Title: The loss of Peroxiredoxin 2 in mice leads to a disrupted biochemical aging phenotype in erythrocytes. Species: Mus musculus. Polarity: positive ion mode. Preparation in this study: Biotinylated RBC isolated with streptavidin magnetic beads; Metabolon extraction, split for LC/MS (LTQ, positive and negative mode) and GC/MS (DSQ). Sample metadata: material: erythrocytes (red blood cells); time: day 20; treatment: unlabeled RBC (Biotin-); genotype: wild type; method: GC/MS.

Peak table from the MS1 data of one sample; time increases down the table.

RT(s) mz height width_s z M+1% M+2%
589 69.0 7.8e4 3 - - -
589 267.2 6.9e4 2 - - -
590 251.9 6.9e4 2 - - -
590 331.2 2.4e5 2 - - -
590 77.1 1.4e5 7 - - -
590 269.1 1.3e5 1 1 25 -
590 132.9 1.2e5 3 - - -
590 332.1 1.1e5 2 - - -
590 149.1 1.5e5 2 - - -
590 146.2 1.1e5 3 - - -
590 347.2 7.5e4 1 1 34 -
590 72.1 2.9e5 1 - - -
590 74.1 2.7e5 1 - - -
590 245.3 2.4e5 1 - - -
590 131.1 1.8e5 1 - - -
590 128.4 1.6e5 2 - - -
590 203.2 1.5e5 1 - - -
590 154.1 1.5e5 2 - - -
590 315.2 1.1e5 5 - - -
590 116.0 9.8e4 1 - - -
590 209.1 9.4e4 3 - - -
590 246.0 8.9e4 2 - - -
590 188.1 7.4e4 1 - - -
590 145.1 6.9e4 2 - - -
590 59.1 6.8e4 3 - - -
590 101.2 6.0e4 1 - - -
591 128.0 1.1e5 1 - - -
591 139.2 9.5e4 2 - - -
591 217.2 9.4e4 2 - - -
591 130.1 9.0e4 1 - - -
591 125.8 8.9e4 1 - - -
591 129.2 8.4e4 1 - - -
591 100.1 8.4e4 2 - - -
591 206.2 8.2e4 4 - - -
591 218.2 7.3e4 1 - - -
591 115.1 7.3e4 2 - - -
591 149.6 6.0e4 3 - - -
591 299.1 2.1e5 2 - - -
591 76.1 7.6e4 2 - - -
591 133.3 7.6e4 3 - - -
